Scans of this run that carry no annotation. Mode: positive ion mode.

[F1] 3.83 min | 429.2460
116.066	41
120.084	28
130.067	35
154.066	34
164.121	32
171.090	65
199.141	31
207.121	28
215.146	32
216.144	36
227.108	51
228.153	28
244.134	44
258.127	30
262.101	32
298.183	100
299.185	87
316.161	57
321.183	32
342.230	37
371.187	38
427.277	31

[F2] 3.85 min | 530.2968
116.070	8
155.077	8
215.134	10
217.128	11
227.120	38
228.121	12
229.154	47
230.158	16
244.131	12
255.065	14
255.113	100
256.118	18
256.153	8
258.154	7
274.160	10
283.109	50
284.127	10
303.160	7
380.163	18
493.249	9
511.259	8
530.302	20

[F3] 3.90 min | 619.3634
183.149	36
188.105	27
199.109	41
209.097	25
213.161	28
227.106	53
229.105	26
229.165	88
230.109	25
230.151	32
244.128	82
245.124	63
246.130	29
312.214	81
341.182	34
344.188	100
393.173	33
455.258	37
472.287	28
541.293	35
583.316	54
616.303	25

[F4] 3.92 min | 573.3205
116.071	9
148.078	7
197.169	8
199.074	10
199.106	12
215.147	7
217.134	10
219.076	13
223.163	7
226.153	7
227.096	10
229.152	100
245.079	8
245.115	18
247.078	19
250.125	9
251.151	8
255.145	7
257.096	7
263.141	7
344.178	25
392.216	9

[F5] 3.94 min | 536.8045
118.088	16
154.092	14
155.084	24
167.112	14
174.135	16
215.134	16
217.139	13
229.105	15
229.157	100
230.147	14
240.172	16
244.118	13
245.115	14
251.152	14
283.204	27
286.177	16
312.142	13
325.184	18
326.212	18
383.185	15
383.229	42
400.210	19

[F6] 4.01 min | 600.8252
116.073	15
131.078	12
183.151	26
185.166	13
199.105	11
200.137	16
217.137	36
226.095	10
229.156	100
230.161	14
245.120	14
286.187	13
312.171	10
344.185	11
345.183	15
360.188	12
383.220	19
386.193	11
392.219	10
411.217	20
412.250	12
526.292	10

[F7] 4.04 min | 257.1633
154.057	3
163.075	8
181.072	5
182.070	16
210.069	18
227.088	21
228.084	100
229.092	10
234.891	2
238.031	8
238.061	10
244.120	5
250.106	3
255.066	11

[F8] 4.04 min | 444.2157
107.088	21
116.074	23
137.083	22
147.076	21
184.080	31
194.144	28
214.090	20
229.155	100
230.122	23
233.161	26
261.155	21
263.132	27
270.156	19
273.138	20
283.158	21
285.157	24
342.185	19
356.127	22
391.272	20
415.196	20
441.293	20
442.267	31

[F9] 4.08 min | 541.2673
86.093	13
116.071	100
215.142	20
223.142	61
229.154	73
230.153	16
233.136	23
234.145	17
240.141	17
245.094	13
246.146	13
250.070	17
251.139	16
253.125	15
255.116	36
263.143	19
279.110	18
295.934	13
326.168	15
326.205	13
472.292	21
541.266	44

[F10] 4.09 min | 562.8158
118.087	18
171.148	24
199.144	55
200.146	20
203.094	17
217.125	17
227.104	40
229.115	30
229.156	100
230.155	19
245.118	28
278.172	20
335.152	19
342.177	17
343.179	17
344.188	19
358.208	17
361.196	18
427.268	17
456.262	18
473.296	15
556.291	14

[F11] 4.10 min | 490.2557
116.070	5
129.104	2
165.056	2
183.148	5
194.118	3
197.139	2
206.121	2
211.136	2
229.040	2
229.154	100
230.159	23
231.157	2
234.116	2
243.111	2
244.130	2
263.135	2
326.227	2
359.154	20
360.163	4
388.092	2
488.231	2
490.258	6

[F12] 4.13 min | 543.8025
86.087	7
116.071	100
117.068	10
148.045	8
183.139	8
211.148	7
215.131	12
229.155	39
230.157	10
233.137	36
235.146	12
245.119	20
255.107	8
255.129	7
257.097	10
261.126	11
283.110	9
326.201	7
337.164	12
429.731	9
443.189	8
447.216	7

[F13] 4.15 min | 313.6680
86.094	3
107.084	4
116.071	62
117.073	4
160.051	9
178.060	13
188.046	9
200.155	6
206.034	8
206.059	13
207.063	4
211.141	4
217.071	6
255.092	3
255.113	4
256.126	5
273.136	100
274.143	15
277.219	7
295.224	8
301.125	38
302.136	5

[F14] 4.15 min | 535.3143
116.072	16
180.101	47
181.107	10
182.070	9
194.115	15
211.102	8
213.088	9
229.154	40
230.159	9
237.197	8
265.192	74
266.198	16
293.187	100
294.183	13
321.180	28
341.234	8
342.186	9
344.175	10
359.182	9
418.233	19
493.304	8
535.313	70

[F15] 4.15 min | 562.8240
101.068	23
171.147	55
172.145	18
184.103	16
192.071	18
199.110	23
199.139	73
203.104	26
226.124	18
227.099	33
229.156	100
244.133	30
245.121	33
271.146	20
317.143	22
344.179	62
345.187	42
427.265	32
456.281	20
463.754	19
472.222	18
560.205	18

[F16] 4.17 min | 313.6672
91.051	7
111.083	7
116.069	56
139.106	6
155.107	7
160.051	8
178.061	9
188.053	8
200.169	7
205.053	7
205.077	6
206.061	16
211.137	11
217.075	10
255.060	6
255.129	13
273.136	100
274.138	22
295.231	27
296.224	8
301.124	26
302.134	6

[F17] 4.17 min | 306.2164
137.069	5
173.074	8
174.021	3
193.132	19
274.102	6
278.227	15
279.229	9
300.760	3
304.171	6
306.220	100

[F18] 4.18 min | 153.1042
123.093	20
153.105	100

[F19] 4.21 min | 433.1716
81.021	38
162.094	42
180.091	41
184.133	36
190.095	38
205.124	37
213.160	57
217.136	45
224.146	38
229.149	44
263.146	100
267.126	37
273.170	38
294.176	43
303.144	38
306.215	79
319.219	43
331.108	38
352.053	36
396.195	43
431.245	59
433.176	52

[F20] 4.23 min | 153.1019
135.097	16
153.105	100

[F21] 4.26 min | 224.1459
97.034	9
98.024	8
98.049	8
105.034	7
115.058	9
130.878	3
133.071	19
149.019	4
151.076	10
169.084	10
176.972	14
177.061	5
201.129	100
202.087	5
202.131	35
203.132	4
206.124	8
219.134	19
220.148	9
224.145	36

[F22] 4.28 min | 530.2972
171.067	21
217.138	17
229.155	100
230.076	14
230.112	15
230.163	29
235.098	16
243.159	20
244.134	17
255.102	16
264.162	15
268.093	20
271.146	21
302.156	24
303.088	17
320.165	16
326.216	15
357.023	17
372.155	16
376.216	15
528.269	30
530.291	98

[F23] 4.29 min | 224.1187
149.095	5
178.130	6
178.993	3
181.072	4
183.089	6
201.126	10
207.138	5
209.091	3
224.117	100

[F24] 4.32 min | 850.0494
229.156	12
241.076	7
244.136	9
245.114	12
246.918	10
258.943	7
340.938	6
344.178	17
359.933	6
438.234	7
486.275	6
496.325	7
509.293	8
523.954	8
563.955	10
593.310	6
655.974	6
675.972	12
807.997	100
809.007	15
810.030	6
850.047	46

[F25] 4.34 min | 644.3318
177.109	12
195.156	17
213.055	12
221.136	12
229.099	17
229.154	100
230.161	25
255.112	13
273.138	13
273.166	15
283.113	27
300.183	12
340.188	26
345.192	17
360.194	21
361.201	13
383.236	13
388.203	15
416.182	24
624.325	14
642.354	12
644.341	31

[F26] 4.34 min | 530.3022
117.073	9
169.061	10
185.046	15
187.149	10
200.071	23
211.142	17
215.087	9
229.155	100
230.142	11
231.138	11
260.183	11
271.141	20
295.123	10
299.139	61
300.146	12
302.151	23
317.095	11
344.260	10
360.191	11
376.218	15
399.206	13
530.301	40

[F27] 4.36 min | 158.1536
102.093	6
115.946	7
158.156	100

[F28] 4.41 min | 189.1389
118.085	7
129.041	8
130.051	8
142.086	8
147.951	4
160.090	11
172.089	9
172.115	9
189.140	100

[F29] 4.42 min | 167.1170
120.981	16
167.121	100

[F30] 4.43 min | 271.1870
198.106	14
209.080	4
209.145	4
209.241	4
211.141	19
223.100	10
231.128	10
240.120	10
251.119	20
252.117	15
255.202	14
256.128	8
271.191	100

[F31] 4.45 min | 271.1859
98.070	13
99.044	13
103.077	11
151.098	9
156.141	8
177.149	9
217.211	12
224.167	7
235.109	11
236.189	10
244.119	12
264.174	9
271.184	100

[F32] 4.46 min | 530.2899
97.086	16
177.062	15
215.136	30
225.064	17
228.133	15
229.151	100
230.167	13
237.095	13
245.175	11
254.097	12
267.925	11
270.198	15
271.095	11
280.156	12
283.164	11
291.093	17
297.129	11
299.150	13
302.156	16
309.125	15
341.160	12
530.295	61

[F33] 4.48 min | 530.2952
110.084	14
116.073	22
187.086	12
200.070	10
209.165	16
228.113	12
229.127	17
229.155	100
244.134	16
245.128	15
247.102	12
329.264	13
351.152	10
352.202	16
361.172	13
376.241	10
434.219	11
462.295	13
465.205	10
514.256	11
522.189	11
530.290	46

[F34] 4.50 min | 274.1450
129.058	13
159.072	14
172.076	24
195.137	11
200.137	7
228.135	30
233.127	8
251.118	4
274.143	100

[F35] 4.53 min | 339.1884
88.074	14
97.052	17
110.057	17
116.064	17
118.083	14
129.065	19
138.061	38
163.071	14
178.062	14
183.112	16
194.116	80
195.119	12
220.120	13
222.105	14
265.103	15
274.900	17
292.201	15
311.185	18
323.284	19
336.222	15
337.145	12
339.185	100

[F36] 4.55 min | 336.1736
116.064	19
121.079	18
170.102	11
173.078	11
200.089	10
200.119	10
211.127	14
217.942	9
220.223	8
223.166	11
224.115	13
225.143	10
244.148	8
261.115	9
290.140	8
301.232	7
303.158	4
316.170	15
319.156	9
334.186	6
336.172	100

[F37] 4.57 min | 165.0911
120.082	11
165.091	100

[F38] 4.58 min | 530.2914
116.074	20
167.030	20
167.082	23
173.128	19
189.119	25
190.126	19
198.075	26
201.123	20
211.144	27
225.161	28
229.155	100
244.141	27
245.174	34
252.140	33
255.116	27
309.192	20
376.197	20
396.256	37
472.209	23
527.248	21
527.364	19
530.295	82

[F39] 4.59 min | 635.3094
116.074	30
130.067	15
138.081	19
180.105	16
203.150	20
212.127	34
218.120	16
223.155	15
261.033	22
263.106	18
317.165	19
357.180	72
358.159	23
376.187	40
421.299	17
440.165	15
466.251	16
520.246	100
521.252	40
523.266	21
572.797	15
635.306	38

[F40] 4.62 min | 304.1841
110.045	16
113.061	100
187.104	19
190.098	13
191.088	11
197.125	18
205.081	12
214.049	18
243.114	11
248.110	10
248.140	17
249.133	11
261.148	24
264.175	24
275.047	12
276.207	11
279.081	9
285.081	14
287.077	8
287.144	16
302.193	12

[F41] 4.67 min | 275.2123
137.101	6
149.106	9
160.117	7
217.158	8
228.128	2
232.151	12
233.119	5
247.188	8
256.273	4
257.192	5
273.171	5
275.212	100

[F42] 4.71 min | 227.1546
105.057	18
135.081	11
148.073	16
181.095	19
181.122	12
185.045	13
209.091	16
227.153	100

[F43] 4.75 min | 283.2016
154.150	25
209.021	23
217.132	12
228.143	27
239.125	23
255.200	100
256.212	46
265.065	11

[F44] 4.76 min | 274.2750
229.176	14
274.277	100

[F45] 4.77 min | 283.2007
110.073	7
138.119	8
167.118	6
208.132	7
211.212	11
225.212	12
239.176	6
254.107	7
255.083	8
255.206	23
256.210	20
265.912	6
266.219	3
270.962	2
283.202	100

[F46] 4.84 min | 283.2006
140.116	4
141.136	3
142.121	4
158.123	4
178.104	3
195.032	3
214.195	4
219.177	3
223.210	3
224.100	4
243.023	5
255.206	19
255.864	1
256.206	5
281.189	3
283.200	100

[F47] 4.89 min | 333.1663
148.064	34
154.944	51
174.107	32
174.123	37
175.083	41
202.123	37
214.125	35
220.132	100
229.063	22
234.157	25
279.232	51
288.226	37
291.252	24
294.127	25
331.214	23

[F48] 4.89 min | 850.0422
154.995	8
197.113	14
203.058	7
228.905	7
230.160	11
299.933	9
319.920	11
337.958	9
446.710	8
543.947	8
543.959	11
581.355	7
583.953	7
604.259	9
655.973	10
673.031	7
675.960	8
676.007	9
676.983	12
808.004	100
809.005	21
850.053	41

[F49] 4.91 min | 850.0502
145.042	13
215.142	27
231.128	13
273.990	13
299.922	26
364.658	13
425.260	16
435.136	16
460.153	20
471.878	13
544.953	15
583.943	14
616.951	16
638.282	14
656.035	12
675.979	38
740.905	13
807.896	17
808.002	100
808.986	34
810.009	17
850.047	56

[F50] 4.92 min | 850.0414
173.993	5
175.990	9
210.923	6
217.133	6
226.910	6
227.926	15
233.123	6
234.960	9
235.104	6
243.931	5
247.900	6
297.915	5
382.946	6
389.026	5
451.241	6
543.962	7
656.003	6
675.968	11
789.885	6
807.897	7
808.001	100
809.017	11

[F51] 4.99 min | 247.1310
124.086	27
218.119	15
219.016	12
245.122	11
247.129	100

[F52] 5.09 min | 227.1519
153.087	41
155.831	10
181.102	100
209.095	31

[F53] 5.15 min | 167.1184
84.963	5
103.054	13
162.015	26
167.118	100

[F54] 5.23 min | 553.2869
102.113	25
119.085	41
139.087	100
140.091	19
211.146	20
229.154	28
230.116	25
230.161	20
235.146	19
241.983	17
245.114	19
257.175	20
281.142	39
319.012	20
326.184	19
337.223	42
378.068	18
397.191	16
415.178	19
415.211	59
416.229	27
437.190	37

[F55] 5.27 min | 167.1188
84.960	15
120.052	12
125.980	14
143.990	15
161.980	13
162.002	11
165.008	6
167.122	100

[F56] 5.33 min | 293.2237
82.029	15
144.077	8
225.068	10
229.106	9
246.109	7
246.128	6
251.136	9
261.208	25
262.159	4
264.732	2
278.200	9
291.243	10
293.224	100

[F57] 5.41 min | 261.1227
155.051	70
164.922	56
180.843	100
219.127	28
220.165	37
239.043	65

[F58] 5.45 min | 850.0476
212.104	9
245.129	9
246.921	9
258.146	9
266.809	11
314.115	9
370.982	10
413.893	10
501.182	10
543.947	10
638.127	9
638.305	10
675.969	18
701.093	13
789.985	9
792.862	8
807.857	18
807.997	100
808.880	10
809.002	16
847.381	10
850.051	43

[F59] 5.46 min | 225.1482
109.062	21
155.072	100
156.070	21
173.053	13
173.075	21
189.155	22
197.124	19
200.963	11
213.954	27

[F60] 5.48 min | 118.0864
115.995	9
118.086	100

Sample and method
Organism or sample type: Staphylococcus gallinarum
Acquired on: maXis
Preparation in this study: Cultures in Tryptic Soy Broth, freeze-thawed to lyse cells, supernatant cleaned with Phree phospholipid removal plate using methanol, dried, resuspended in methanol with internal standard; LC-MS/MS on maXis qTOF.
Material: bacterial culture supernatant extract
Medium: Tryptic Soy Broth
Extract: methanol
Setting: healthy human skin isolate
Dataset: Staphylococcus healthy skin isolates
Accession: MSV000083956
